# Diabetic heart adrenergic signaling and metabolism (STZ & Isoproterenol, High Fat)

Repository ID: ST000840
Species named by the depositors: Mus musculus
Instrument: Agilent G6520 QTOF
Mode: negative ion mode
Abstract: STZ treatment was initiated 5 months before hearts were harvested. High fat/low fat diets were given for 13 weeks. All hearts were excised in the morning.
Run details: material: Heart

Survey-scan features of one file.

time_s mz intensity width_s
1106 312.906 1.7e3 27
1107 268.903 2.0e3 40
1108 172.960 1.7e4 307
1108 390.256 2.0e3 43
1108 209.936 1.7e3 118
1111 286.914 1.6e4 254
1111 310.904 3.9e3 159
1112 232.927 4.0e4 250
1112 173.959 2.1e3 198
1114 208.936 1.2e4 350
1115 292.893 5.6e3 160
1115 214.916 2.9e3 203
1116 210.934 5.3e3 357
1117 233.926 6.5e3 220
1118 198.956 2.0e3 82
1119 154.949 1.0e4 288
1119 288.911 8.0e3 259
1119 287.913 2.9e3 35
1125 117.034 8.7e3 5
1126 407.294 8.1e3 9
1126 258.936 4.8e3 8
1126 74.037 2.5e3 8
1126 198.970 2.1e3 6
1127 137.042 3.7e4 8
1127 119.036 1.5e4 11
1127 241.017 3.6e3 7
1127 318.994 2.3e3 9
1127 134.910 1.8e3 7
1127 236.006 1.6e3 7
1128 133.029 6.5e4 8
1128 115.018 2.1e4 8
1128 237.004 6.0e3 6
1128 71.027 4.6e3 8
1128 314.981 3.8e3 6
1128 581.370 1.6e3 112
1129 275.235 3.2e3 7
1129 712.144 2.7e3 10
1130 433.308 7.4e3 10
1130 487.294 4.1e3 11
1131 175.058 8.4e3 8
1131 173.973 2.1e3 8
1132 489.292 2.6e3 10
1132 447.286 2.0e3 12
1134 390.260 1.7e3 5
1135 275.221 3.3e3 175
1135 196.906 2.6e3 32
1135 325.023 2.6e3 111
1135 174.959 2.1e3 8
1135 473.280 1.7e3 96
1136 288.913 7.7e3 18
1136 461.273 5.4e3 166
1136 489.280 2.9e3 171
1136 134.896 2.0e3 96
1137 272.887 2.0e3 6
1137 198.959 1.8e3 7
1138 287.915 2.5e3 19
1138 366.888 1.7e3 9
1139 154.950 1.1e4 23
1139 209.936 1.9e3 126
1141 229.013 1.4e4 8
1141 503.277 1.7e3 24
1142 96.971 6.1e3 10
1143 171.008 2.2e4 8
1143 326.963 2.5e3 8
1143 247.044 2.4e3 54
1143 192.990 1.7e3 7
1145 259.024 2.2e4 10
1145 138.977 3.4e3 10
1146 784.150 4.6e4 11
1146 265.044 1.1e4 9
1146 391.573 2.2e3 11
1147 289.035 2.0e4 9
1147 806.122 8.4e3 7
1147 447.276 2.2e3 155
1149 366.892 2.1e3 20
1153 664.119 4.7e3 8
1154 118.944 3.9e3 9
1156 194.910 5.3e3 30
1160 274.886 1.6e3 17
1161 198.956 4.6e3 14
1162 366.921 3.5e3 4
1162 197.961 1.7e3 11
1164 270.937 2.3e3 9
1167 463.272 2.4e3 179
1169 503.281 1.7e3 28
1172 434.299 2.3e3 164
1179 346.057 4.5e4 9
1179 361.076 2.1e4 10
1179 368.040 2.6e3 11
1179 404.015 1.8e3 9
1180 360.075 3.0e3 11
1180 383.058 1.6e3 7
1184 366.889 2.6e3 134
1187 288.911 9.1e3 134
1192 247.045 2.0e3 22
1196 165.020 2.2e3 12
1197 121.031 3.0e3 12
1201 503.278 1.7e3 150
1202 449.292 2.4e3 175
1207 214.916 3.7e3 171
